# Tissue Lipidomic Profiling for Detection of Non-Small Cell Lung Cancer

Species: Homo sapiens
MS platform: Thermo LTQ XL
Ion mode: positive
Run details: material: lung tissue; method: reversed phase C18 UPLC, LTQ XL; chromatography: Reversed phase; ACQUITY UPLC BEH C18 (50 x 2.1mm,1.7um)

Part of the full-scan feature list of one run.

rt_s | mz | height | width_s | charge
679 | 406.333 | 9.1e3 | 9 | -
679 | 183.645 | 4.4e3 | 19 | -
679 | 226.151 | 2.5e3 | 10 | -
679 | 101.070 | 6.6e3 | 8 | -
679 | 733.609 | 6.1e3 | 14 | -
679 | 241.704 | 4.0e3 | 5 | -
679 | 199.129 | 3.9e3 | 22 | -
679 | 759.065 | 3.2e3 | 8 | -
679 | 60.427 | 2.5e3 | 15 | -
680 | 273.490 | 9.4e3 | 10 | -
680 | 839.557 | 8.8e3 | 13 | 1
680 | 429.692 | 7.0e3 | 6 | -
680 | 618.758 | 5.4e3 | 11 | -
680 | 966.808 | 5.0e3 | 14 | -
680 | 183.101 | 4.0e3 | 46 | -
680 | 818.606 | 3.7e3 | 12 | -
680 | 811.607 | 3.7e3 | 6 | -
680 | 241.143 | 3.4e3 | 10 | -
680 | 738.579 | 2.8e3 | 13 | -
680 | 199.124 | 2.8e3 | 15 | -
681 | 199.133 | 1.2e4 | 7 | -
681 | 59.059 | 6.0e3 | 10 | -
681 | 796.531 | 3.3e3 | 19 | -
681 | 788.820 | 3.1e3 | 5 | -
682 | 74.059 | 2.4e4 | 9 | -
682 | 734.613 | 5.2e3 | 7 | -
682 | 329.287 | 3.8e3 | 9 | -
682 | 407.335 | 3.4e3 | 9 | -
682 | 315.122 | 3.3e3 | 10 | -
683 | 760.545 | 1.5e4 | 12 | 1
683 | 180.080 | 5.8e3 | 18 | -
683 | 258.169 | 5.8e3 | 41 | -
683 | 116.081 | 5.2e3 | 45 | -
683 | 388.392 | 3.4e3 | 23 | -
683 | 62.059 | 2.8e3 | 9 | -
683 | 282.278 | 2.8e3 | 5 | -
684 | 103.094 | 1.0e4 | 7 | -
684 | 783.578 | 9.9e3 | 7 | -
684 | 279.162 | 7.1e3 | 8 | -
684 | 131.081 | 5.4e3 | 15 | -
684 | 60.428 | 3.4e3 | 11 | -
685 | 268.103 | 5.7e3 | 10 | -
685 | 180.101 | 4.3e3 | 14 | -
685 | 111.054 | 2.9e3 | 10 | -
686 | 760.504 | 7.1e3 | 8 | -
686 | 58.617 | 3.5e3 | 27 | -
686 | 86.096 | 3.5e3 | 15 | -
686 | 53.733 | 2.7e3 | 5 | -
687 | 283.738 | 2.1e4 | 30 | -
687 | 197.203 | 2.1e4 | 10 | -
687 | 332.148 | 1.2e4 | 36 | -
687 | 429.707 | 8.0e3 | 9 | -
687 | 784.570 | 7.9e3 | 13 | -
687 | 966.837 | 6.1e3 | 8 | -
687 | 315.705 | 4.1e3 | 8 | -
687 | 197.124 | 3.7e3 | 15 | -
687 | 70.785 | 3.0e3 | 41 | -
687 | 53.732 | 2.8e3 | 7 | -
688 | 78.091 | 6.2e4 | 40 | -
688 | 782.564 | 5.3e4 | 19 | -
688 | 760.633 | 1.2e4 | 15 | -
688 | 760.527 | 1.1e4 | 19 | 1
688 | 760.647 | 1.0e4 | 19 | 1
688 | 760.516 | 9.3e3 | 12 | -
688 | 798.539 | 4.8e3 | 19 | -
688 | 731.616 | 4.3e3 | 13 | -
688 | 227.081 | 3.5e3 | 7 | -
688 | 190.399 | 3.5e3 | 22 | -
688 | 189.097 | 3.5e3 | 11 | -
688 | 53.528 | 3.4e3 | 8 | -
688 | 53.728 | 2.6e3 | 20 | -
689 | 79.021 | 5.7e4 | 62 | -
689 | 399.769 | 3.6e3 | 13 | -
689 | 53.726 | 3.3e3 | 14 | -
689 | 60.057 | 3.0e3 | 6 | -
689 | 254.031 | 2.9e3 | 8 | -
690 | 70.935 | 6.1e3 | 21 | -
690 | 105.042 | 5.6e3 | 36 | -
690 | 190.984 | 4.3e3 | 22 | -
690 | 60.429 | 3.6e3 | 21 | -
690 | 382.330 | 2.9e3 | 15 | -
690 | 283.641 | 2.4e3 | 8 | -
691 | 84.734 | 1.8e4 | 11 | -
691 | 564.532 | 1.1e4 | 18 | 1
691 | 146.081 | 7.1e3 | 29 | -
691 | 761.522 | 4.8e3 | 9 | -
691 | 241.713 | 4.7e3 | 20 | -
691 | 138.091 | 3.7e3 | 7 | -
691 | 320.971 | 3.2e3 | 32 | -
691 | 336.325 | 3.0e3 | 7 | -
692 | 783.567 | 2.4e4 | 18 | -
692 | 385.355 | 9.3e3 | 10 | -
692 | 90.091 | 4.1e3 | 16 | -
692 | 199.122 | 3.4e3 | 8 | -
692 | 88.504 | 2.5e3 | 7 | -
693 | 171.149 | 3.7e4 | 7 | -
693 | 197.205 | 1.8e4 | 7 | -
693 | 199.134 | 1.2e4 | 14 | -
693 | 190.149 | 7.8e3 | 20 | -
693 | 771.575 | 6.3e3 | 15 | 2
693 | 197.116 | 4.7e3 | 28 | -
693 | 197.285 | 3.9e3 | 18 | -
693 | 53.530 | 2.2e3 | 8 | -
694 | 273.490 | 1.1e4 | 11 | -
694 | 391.289 | 9.9e3 | 11 | -
694 | 760.658 | 8.4e3 | 16 | -
694 | 761.637 | 4.4e3 | 7 | -
694 | 564.540 | 4.1e3 | 7 | -
694 | 166.086 | 2.7e3 | 8 | -
694 | 761.558 | 1.3e4 | 14 | -
694 | 199.132 | 1.0e4 | 8 | -
694 | 768.586 | 1.0e4 | 16 | -
694 | 214.089 | 9.7e3 | 17 | -
694 | 188.127 | 6.3e3 | 9 | -
694 | 279.162 | 5.5e3 | 8 | -
694 | 384.335 | 4.9e3 | 22 | -
694 | 365.238 | 3.8e3 | 56 | -
694 | 53.722 | 2.4e3 | 11 | -
695 | 761.624 | 1.1e4 | 26 | -
695 | 760.534 | 9.9e3 | 7 | 1
695 | 124.039 | 5.5e3 | 18 | -
695 | 760.722 | 4.3e3 | 7 | -
695 | 123.093 | 4.2e3 | 5 | -
695 | 277.127 | 4.1e3 | 17 | -
695 | 53.723 | 2.3e3 | 9 | -
695 | 255.195 | 2.2e3 | 8 | -
696 | 186.148 | 4.9e3 | 40 | -
696 | 205.075 | 1.9e3 | 6 | -
697 | 388.392 | 3.3e3 | 30 | -
697 | 58.617 | 3.1e3 | 12 | -
697 | 796.527 | 3.1e3 | 9 | -
697 | 524.551 | 2.5e3 | 18 | -
698 | 88.111 | 2.7e4 | 14 | -
698 | 794.602 | 2.2e4 | 16 | 1
698 | 102.092 | 3.8e3 | 15 | -
698 | 275.277 | 2.7e3 | 9 | -
699 | 197.199 | 1.3e4 | 7 | -
699 | 199.136 | 9.3e3 | 16 | -
699 | 174.128 | 4.4e3 | 10 | -
699 | 291.199 | 4.4e3 | 15 | -
699 | 124.075 | 3.5e3 | 9 | -
699 | 318.299 | 3.4e3 | 24 | -
699 | 111.054 | 2.6e3 | 6 | -
699 | 246.170 | 2.5e3 | 6 | -
700 | 792.549 | 1.2e4 | 12 | 1
700 | 212.148 | 5.9e3 | 37 | -
700 | 178.158 | 4.6e3 | 19 | -
700 | 104.070 | 4.3e3 | 47 | -
700 | 72.080 | 3.9e3 | 13 | -
700 | 241.716 | 3.7e3 | 21 | -
700 | 228.167 | 3.1e3 | 37 | -
700 | 332.152 | 2.8e3 | 26 | -
700 | 116.070 | 2.7e3 | 11 | -
700 | 246.242 | 2.2e3 | 5 | -
702 | 832.579 | 9.7e3 | 12 | 1
702 | 225.151 | 4.9e3 | 17 | -
702 | 131.081 | 4.7e3 | 18 | -
702 | 163.132 | 2.9e3 | 13 | -
702 | 62.059 | 2.3e3 | 11 | -
703 | 100.111 | 7.6e3 | 5 | -
703 | 339.344 | 5.1e3 | 59 | -
703 | 618.787 | 4.6e3 | 21 | -
703 | 87.401 | 3.8e3 | 14 | -
703 | 158.965 | 3.5e3 | 7 | -
703 | 68.755 | 3.2e3 | 23 | -
703 | 219.141 | 2.8e3 | 8 | -
703 | 138.091 | 2.2e3 | 6 | -
704 | 90.068 | 3.4e4 | 12 | -
704 | 234.133 | 3.0e3 | 34 | -
704 | 260.185 | 2.8e3 | 50 | -
704 | 231.116 | 2.7e3 | 13 | -
705 | 60.044 | 4.6e4 | 81 | -
705 | 197.128 | 2.1e4 | 31 | -
705 | 770.608 | 2.1e3 | 10 | -
706 | 197.205 | 1.3e4 | 10 | -
706 | 180.080 | 3.8e3 | 16 | -
706 | 256.174 | 3.7e3 | 30 | -
706 | 331.340 | 2.7e3 | 13 | -
706 | 243.177 | 2.6e3 | 16 | -
706 | 176.091 | 2.4e3 | 10 | -
706 | 796.536 | 2.4e3 | 8 | -
707 | 84.044 | 1.1e4 | 44 | -
707 | 130.086 | 4.1e3 | 14 | -
707 | 197.285 | 2.9e3 | 14 | -
707 | 432.235 | 2.7e3 | 31 | -
707 | 160.180 | 2.7e3 | 8 | -
707 | 158.117 | 2.6e3 | 16 | -
707 | 808.590 | 2.6e3 | 9 | -
707 | 239.148 | 2.2e3 | 9 | -
707 | 158.081 | 2.1e3 | 7 | -
708 | 787.602 | 6.0e4 | 22 | 1
708 | 820.618 | 1.1e4 | 14 | 1
708 | 205.086 | 6.8e3 | 6 | -
708 | 227.081 | 5.1e3 | 17 | -
708 | 170.067 | 4.2e3 | 7 | -
708 | 125.985 | 4.1e3 | 18 | -
708 | 149.023 | 2.9e3 | 17 | -
708 | 53.703 | 2.1e3 | 5 | -
709 | 832.591 | 4.7e3 | 11 | -
709 | 429.706 | 4.6e3 | 7 | -
710 | 392.291 | 9.4e3 | 17 | -
710 | 101.070 | 5.4e3 | 42 | -
710 | 146.081 | 5.0e3 | 15 | -
710 | 194.117 | 3.4e3 | 117 | -
710 | 200.128 | 2.1e3 | 6 | -
710 | 442.563 | 1.8e3 | 10 | -
711 | 810.567 | 4.7e3 | 14 | -
711 | 813.617 | 4.4e3 | 13 | -
711 | 821.635 | 3.7e3 | 8 | -
711 | 120.044 | 2.3e3 | 8 | -
711 | 199.127 | 2.2e3 | 6 | -
711 | 415.389 | 2.1e3 | 15 | -
712 | 751.552 | 1.3e4 | 4 | -
712 | 836.612 | 1.2e4 | 21 | 1
712 | 199.138 | 7.3e3 | 15 | -
712 | 837.627 | 5.0e3 | 9 | 1
712 | 810.626 | 4.9e3 | 7 | -
712 | 255.195 | 2.6e3 | 11 | -
712 | 111.054 | 2.5e3 | 9 | -
712 | 62.067 | 2.3e3 | 8 | -
713 | 201.008 | 4.0e3 | 40 | -
713 | 117.102 | 2.5e3 | 24 | -
713 | 60.430 | 2.3e3 | 11 | -
713 | 372.273 | 2.2e3 | 11 | -
714 | 103.111 | 9.0e4 | 7 | -
714 | 197.198 | 1.1e4 | 5 | -
714 | 760.555 | 5.6e3 | 9 | -
714 | 384.336 | 5.3e3 | 73 | -
714 | 241.143 | 2.5e3 | 10 | -
714 | 192.138 | 2.3e3 | 18 | -
715 | 116.070 | 2.5e3 | 65 | -
716 | 242.174 | 1.8e4 | 193 | -
716 | 167.013 | 7.8e3 | 7 | -
716 | 181.133 | 2.7e3 | 47 | -
716 | 132.065 | 2.5e3 | 9 | -
716 | 226.151 | 1.8e3 | 5 | -
717 | 88.075 | 4.1e4 | 42 | -
717 | 199.140 | 6.9e3 | 21 | -
717 | 820.628 | 4.1e3 | 7 | -
717 | 244.193 | 3.8e3 | 6 | -
717 | 772.523 | 3.0e3 | 16 | 1
717 | 429.403 | 2.9e3 | 17 | -
718 | 750.542 | 6.5e4 | 14 | 1
718 | 79.021 | 4.9e4 | 10 | -
718 | 812.613 | 1.3e4 | 7 | -
718 | 228.197 | 4.2e3 | 13 | -
718 | 422.306 | 3.0e3 | 19 | -
718 | 197.123 | 2.5e3 | 18 | -
718 | 189.102 | 1.9e3 | 6 | -
718 | 634.538 | 1.8e3 | 11 | -
718 | 195.138 | 1.7e3 | 6 | -
719 | 199.143 | 3.7e3 | 14 | -
719 | 443.399 | 2.6e3 | 9 | -
720 | 103.122 | 2.5e3 | 7 | -
720 | 254.030 | 2.2e3 | 10 | -
721 | 84.082 | 5.5e3 | 6 | -
721 | 120.044 | 2.5e3 | 10 | -
721 | 188.128 | 2.3e3 | 13 | -
721 | 315.719 | 2.1e3 | 5 | -
721 | 122.081 | 1.9e3 | 15 | -
722 | 199.136 | 5.6e3 | 11 | -
722 | 559.514 | 4.4e3 | 16 | -
722 | 65.018 | 2.5e3 | 19 | -
722 | 272.223 | 2.0e3 | 10 | -
723 | 538.544 | 6.2e3 | 18 | -
723 | 227.166 | 4.6e3 | 22 | -
723 | 172.152 | 3.2e3 | 14 | -
723 | 261.960 | 2.1e3 | 19 | -
724 | 537.533 | 6.4e4 | 13 | 1
724 | 384.339 | 6.8e3 | 16 | -
724 | 274.277 | 6.5e3 | 14 | -
724 | 795.617 | 5.1e3 | 10 | -
724 | 190.107 | 2.1e3 | 37 | -
724 | 282.281 | 2.0e3 | 9 | -
724 | 86.059 | 2.0e3 | 9 | -
725 | 205.085 | 1.1e4 | 20 | -
725 | 167.014 | 4.1e3 | 5 | -
725 | 218.141 | 3.8e3 | 26 | -
725 | 144.065 | 2.6e3 | 16 | -
725 | 104.106 | 2.1e3 | 10 | -
726 | 86.096 | 3.7e3 | 40 | -
726 | 209.155 | 3.6e3 | 9 | -
726 | 280.165 | 3.4e3 | 9 | -
726 | 559.522 | 3.1e3 | 13 | -
726 | 770.602 | 2.2e3 | 10 | -
726 | 393.289 | 1.8e3 | 20 | -
726 | 219.141 | 1.8e3 | 13 | -
727 | 197.130 | 4.8e3 | 7 | -
727 | 144.102 | 3.1e3 | 10 | -
727 | 330.340 | 2.9e3 | 11 | -
727 | 151.035 | 2.9e3 | 24 | -
727 | 160.180 | 2.7e3 | 14 | -
727 | 174.129 | 2.3e3 | 6 | -
727 | 158.117 | 2.2e3 | 7 | -
727 | 132.103 | 1.9e3 | 10 | -
727 | 246.243 | 1.8e3 | 5 | -
728 | 795.606 | 1.6e4 | 14 | 1
728 | 225.151 | 4.6e3 | 4 | -
728 | 111.055 | 3.9e3 | 14 | -
728 | 776.554 | 3.5e3 | 13 | -
728 | 812.626 | 2.7e3 | 30 | -
728 | 198.131 | 2.0e3 | 18 | -
729 | 59.049 | 2.3e4 | 65 | -
729 | 197.207 | 8.9e3 | 7 | -
729 | 350.265 | 3.3e3 | 29 | -
729 | 333.152 | 1.9e3 | 19 | -
729 | 243.159 | 1.7e3 | 6 | -
730 | 79.989 | 8.4e3 | 17 | -
730 | 384.359 | 6.2e3 | 53 | -
730 | 640.628 | 2.5e3 | 5 | -
730 | 239.148 | 1.9e3 | 15 | -
730 | 225.065 | 1.8e3 | 8 | -
731 | 794.604 | 3.8e4 | 14 | -
731 | 69.044 | 2.7e4 | 7 | -
731 | 76.039 | 7.9e3 | 17 | -
731 | 338.331 | 3.8e3 | 29 | -
731 | 188.128 | 2.9e3 | 9 | -
731 | 296.258 | 2.4e3 | 22 | -
731 | 763.597 | 2.3e3 | 8 | -
731 | 818.602 | 2.1e3 | 13 | -
732 | 197.204 | 1.1e4 | 18 | -
732 | 808.580 | 8.8e3 | 15 | 1
732 | 199.135 | 7.3e3 | 19 | -
732 | 748.582 | 5.0e3 | 26 | -
732 | 186.045 | 4.1e3 | 8 | -
732 | 841.575 | 3.7e3 | 17 | -
732 | 786.637 | 3.7e3 | 12 | -
732 | 768.587 | 3.5e3 | 22 | -
732 | 132.065 | 2.8e3 | 12 | -
732 | 818.613 | 2.7e3 | 13 | -
732 | 680.487 | 2.4e3 | 14 | -
732 | 174.112 | 2.2e3 | 43 | -
732 | 211.086 | 2.2e3 | 8 | -
733 | 87.513 | 5.0e3 | 4 | -
733 | 332.152 | 4.0e3 | 10 | -
733 | 386.357 | 3.4e3 | 49 | -
733 | 796.618 | 3.3e3 | 41 | -
733 | 149.023 | 2.5e3 | 30 | -
733 | 96.046 | 2.2e3 | 6 | -
733 | 176.091 | 2.1e3 | 48 | -
733 | 214.091 | 1.9e3 | 8 | -
733 | 134.081 | 1.8e3 | 9 | -
734 | 123.055 | 2.0e4 | 23 | -
734 | 199.132 | 5.8e3 | 6 | -
734 | 728.610 | 3.4e3 | 8 | -
734 | 199.129 | 3.2e3 | 6 | -
734 | 109.075 | 2.5e3 | 34 | -
734 | 120.044 | 2.3e3 | 5 | -
734 | 121.126 | 1.7e3 | 6 | -
735 | 789.606 | 5.6e3 | 12 | -
735 | 90.091 | 3.6e3 | 27 | -
735 | 220.039 | 2.4e3 | 8 | -
735 | 172.097 | 2.1e3 | 16 | -
735 | 197.118 | 2.1e3 | 8 | -
736 | 103.111 | 8.7e4 | 8 | -
736 | 87.401 | 3.1e4 | 15 | -
736 | 540.541 | 6.0e3 | 16 | -
736 | 750.581 | 4.7e3 | 20 | -
736 | 138.091 | 3.0e3 | 68 | -
736 | 226.151 | 2.4e3 | 22 | -
736 | 294.154 | 2.3e3 | 13 | -
736 | 820.631 | 1.8e3 | 15 | -
737 | 87.513 | 7.3e3 | 6 | -
737 | 840.571 | 5.7e3 | 17 | -
737 | 302.307 | 3.6e3 | 5 | -
737 | 776.565 | 2.6e3 | 23 | -
737 | 212.151 | 2.3e3 | 8 | -
737 | 124.075 | 2.2e3 | 24 | -
737 | 214.143 | 1.9e3 | 18 | -
738 | 197.210 | 9.9e3 | 9 | -
738 | 718.534 | 7.2e3 | 19 | 1
738 | 808.589 | 5.8e3 | 10 | -
738 | 728.600 | 4.7e3 | 22 | 1
738 | 187.127 | 4.2e3 | 3 | -
738 | 170.067 | 3.3e3 | 23 | -
738 | 618.822 | 2.5e3 | 8 | -
739 | 197.128 | 2.8e4 | 24 | -
739 | 199.144 | 5.2e3 | 4 | -
739 | 718.545 | 4.5e3 | 17 | -
739 | 158.965 | 3.7e3 | 11 | -
739 | 275.277 | 3.1e3 | 37 | -
739 | 227.083 | 2.6e3 | 27 | -
739 | 562.523 | 2.3e3 | 12 | -
739 | 331.339 | 2.3e3 | 10 | -
739 | 360.361 | 2.1e3 | 57 | -
739 | 749.583 | 2.0e3 | 7 | -
739 | 1229.643 | 2.0e3 | 15 | -
739 | 86.059 | 1.9e3 | 13 | -
740 | 242.177 | 9.6e3 | 6 | -
740 | 195.123 | 9.0e3 | 5 | -
740 | 152.070 | 8.5e3 | 27 | -
740 | 227.166 | 5.8e3 | 30 | -
740 | 749.590 | 2.7e3 | 17 | -
740 | 563.516 | 2.0e3 | 16 | -
741 | 540.532 | 1.3e4 | 16 | 1
741 | 562.513 | 3.3e3 | 24 | -
741 | 236.167 | 2.0e3 | 18 | -
741 | 113.070 | 1.7e3 | 23 | -
742 | 61.064 | 7.8e4 | 12 | -
742 | 163.133 | 2.4e3 | 8 | -
